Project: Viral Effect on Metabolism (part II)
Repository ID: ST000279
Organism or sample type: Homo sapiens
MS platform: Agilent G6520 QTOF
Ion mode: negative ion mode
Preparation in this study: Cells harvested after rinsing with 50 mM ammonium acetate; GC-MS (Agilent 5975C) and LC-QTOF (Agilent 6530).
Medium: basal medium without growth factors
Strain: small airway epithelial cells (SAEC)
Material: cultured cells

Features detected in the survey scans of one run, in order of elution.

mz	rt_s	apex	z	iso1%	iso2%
380.974	327	1.8e3	-	-	-
571.287	328	1.8e3	1	44	-
174.059	328	1.7e3	-	-	-
262.072	328	1.1e3	-	-	-
280.984	329	2.7e3	-	-	-
744.517	329	2.0e3	-	-	-
325.024	329	1.5e3	-	-	-
137.024	329	1.5e3	-	-	-
798.469	330	2.2e3	-	-	-
127.001	330	9.7e2	-	-	-
673.476	331	1.1e3	1	44	-
780.479	332	2.6e3	1	56	-
344.980	332	1.3e3	-	-	-
745.519	333	1.0e3	-	-	-
799.474	333	1.0e3	-	-	-
719.504	335	2.0e3	1	38	-
61.989	338	3.3e3	-	-	-
137.026	338	1.4e3	-	-	-
130.087	338	1.0e3	-	-	-
301.073	339	1.1e3	-	-	-
165.021	339	1.1e3	-	-	-
372.108	340	1.6e3	-	-	-
194.937	340	1.3e3	-	-	-
194.986	340	1.2e3	-	-	-
342.117	340	1.2e3	-	-	-
734.490	341	3.4e3	1	29	13
756.477	341	1.9e3	-	-	-
366.053	341	1.3e3	-	-	-
345.092	341	1.1e3	-	-	-
796.455	341	1.0e3	1	50	-
255.028	342	1.6e3	-	-	-
342.110	343	1.0e3	-	-	-
754.462	344	1.9e3	1	57	-
352.038	344	1.3e3	-	-	-
242.177	344	1.2e3	-	-	-
802.553	344	1.1e3	-	-	-
269.247	345	1.2e3	-	-	-
354.853	346	1.0e3	-	-	-
263.043	347	1.4e3	-	-	-
98.951	348	1.1e3	-	-	-
352.043	349	1.3e3	-	-	-
234.047	349	1.1e3	-	-	-
220.064	349	1.1e3	-	-	-
194.940	349	1.1e3	-	-	-
730.464	350	2.2e3	-	-	-
261.056	352	1.0e3	-	-	-
157.012	354	1.7e3	-	-	-
494.968	354	1.6e3	-	-	-
704.448	354	1.0e3	1	48	-
330.979	355	2.4e3	-	-	-
248.055	355	1.1e3	-	-	-
135.971	356	1.2e3	-	-	-
279.085	356	9.8e2	-	-	-
262.074	356	9.8e2	-	-	-
180.991	357	2.4e3	-	-	-
269.043	357	1.2e3	-	-	-
388.815	358	1.0e3	-	-	-
115.075	360	2.5e3	-	-	-
194.938	360	1.4e3	-	-	-
132.936	360	1.3e3	-	-	-
379.081	361	1.1e3	-	-	-
365.264	362	1.3e3	-	-	-
134.046	362	1.0e3	-	-	-
265.027	363	1.3e3	-	-	-
234.048	364	1.1e3	-	-	-
134.973	365	1.1e3	-	-	-
301.071	365	1.1e3	-	-	-
265.146	365	1.1e3	-	-	-
263.041	366	1.7e3	-	-	-
253.019	367	1.8e3	-	-	-
211.062	367	1.3e3	-	-	-
261.056	367	1.2e3	-	-	-
156.952	368	1.1e3	-	-	-
291.098	368	9.7e2	-	-	-
372.112	370	1.2e3	-	-	-
339.199	370	1.1e3	-	-	-
268.076	371	1.3e3	-	-	-
130.088	371	9.9e2	-	-	-
327.017	371	9.8e2	-	-	-
275.104	372	1.6e3	-	-	-
157.014	372	9.9e2	-	-	-
447.267	372	9.6e2	-	-	-
180.991	374	2.5e3	-	-	-
253.073	374	2.2e3	-	-	-
289.067	375	1.8e3	1	25	-
122.967	376	2.6e3	-	-	-
204.913	376	1.8e3	-	-	-
263.040	377	1.4e3	-	-	-
261.059	378	1.3e3	-	-	-
305.031	378	1.2e3	-	-	-
271.011	378	1.1e3	-	-	-
130.992	379	2.6e3	-	-	-
286.099	379	1.8e3	-	-	-
194.984	379	1.1e3	-	-	-
136.937	381	1.7e3	-	-	-
220.065	381	1.2e3	-	-	-
234.045	381	1.1e3	-	-	-
706.993	381	1.0e3	-	-	-
134.971	382	1.1e3	-	-	-
117.067	383	1.0e3	-	-	-
344.981	384	1.1e3	-	-	-
433.293	384	1.0e3	-	-	-
235.001	385	1.0e3	-	-	-
253.020	386	2.0e3	-	-	-
164.036	387	2.2e3	-	-	-
194.988	387	1.0e3	-	-	-
325.022	388	2.3e3	-	-	-
183.008	388	1.3e3	-	-	-
244.986	388	1.1e3	-	-	-
271.003	388	1.0e3	-	-	-
269.046	389	1.3e3	-	-	-
268.078	390	2.1e3	-	-	-
345.088	390	1.3e3	-	-	-
327.016	391	1.3e3	-	-	-
347.011	391	1.0e3	-	-	-
275.105	393	1.3e3	-	-	-
257.047	394	1.3e3	-	-	-
352.854	394	1.0e3	-	-	-
291.102	395	9.8e2	-	-	-
380.975	396	1.8e3	-	-	-
176.983	396	1.6e3	-	-	-
248.052	396	1.2e3	-	-	-
232.923	397	1.4e3	-	-	-
327.017	397	1.3e3	-	-	-
234.997	397	9.7e2	-	-	-
242.175	398	1.4e3	-	-	-
265.030	398	1.3e3	-	-	-
112.985	398	1.1e3	-	-	-
138.942	399	2.3e3	-	-	-
503.161	400	2.0e3	-	-	-
98.952	401	1.1e3	-	-	-
351.089	401	1.1e3	-	-	-
530.965	401	1.1e3	-	-	-
134.973	401	9.8e2	-	-	-
307.016	402	1.1e3	-	-	-
257.047	402	1.1e3	-	-	-
882.994	403	2.1e3	-	-	-
311.168	403	1.9e3	-	-	-
325.184	403	1.9e3	1	23	-
261.057	403	1.7e3	-	-	-
242.179	403	1.5e3	-	-	-
691.979	403	1.4e3	-	-	-
158.082	403	1.3e3	-	-	-
265.146	403	1.3e3	-	-	-
1031.981	403	1.2e3	-	-	-
267.229	403	1.2e3	-	-	-
867.002	403	1.1e3	-	-	-
866.006	403	1.0e3	-	-	-
279.232	403	9.7e2	-	-	-
285.045	404	2.7e3	-	-	-
263.045	404	1.5e3	-	-	-
271.084	406	2.3e3	-	-	-
237.091	406	1.0e3	-	-	-
271.015	406	9.9e2	-	-	-
173.957	407	1.4e3	-	-	-
291.102	407	1.1e3	-	-	-
117.063	408	1.1e3	-	-	-
234.045	408	1.0e3	-	-	-
255.027	409	1.7e3	-	-	-
274.053	410	2.8e3	-	-	-
116.962	410	2.7e3	-	-	-
192.070	410	1.0e3	-	-	-
276.049	410	1.0e3	-	-	-
307.013	410	1.0e3	-	-	-
218.021	410	9.9e2	-	-	-
265.032	411	1.2e3	-	-	-
372.109	411	1.0e3	-	-	-
248.051	412	1.7e3	-	-	-
289.065	413	1.7e3	-	-	-
232.925	413	1.1e3	-	-	-
188.939	414	1.6e3	-	-	-
262.072	414	1.4e3	-	-	-
291.102	414	1.1e3	-	-	-
202.051	415	3.0e3	-	-	-
194.057	415	1.4e3	-	-	-
344.988	415	9.8e2	-	-	-
275.104	416	1.3e3	-	-	-
190.054	417	1.6e3	-	-	-
174.057	417	1.5e3	-	-	-
269.247	417	1.4e3	-	-	-
269.041	418	9.9e2	-	-	-
265.026	419	1.1e3	-	-	-
242.176	420	1.5e3	-	-	-
345.088	421	1.5e3	-	-	-
344.985	421	1.1e3	-	-	-
330.121	422	2.1e3	-	-	-
140.032	422	1.6e3	-	-	-
273.007	422	1.1e3	-	-	-
394.973	423	1.4e3	-	-	-
207.200	423	1.1e3	-	-	-
288.980	423	9.6e2	-	-	-
430.974	424	1.5e3	-	-	-
223.014	426	1.6e3	-	-	-
117.061	426	1.1e3	-	-	-
348.116	427	1.7e3	-	-	-
211.065	428	1.6e3	-	-	-
124.994	430	2.6e3	-	-	-
391.093	430	1.0e3	-	-	-
359.068	431	1.6e3	-	-	-
287.100	431	1.2e3	-	-	-
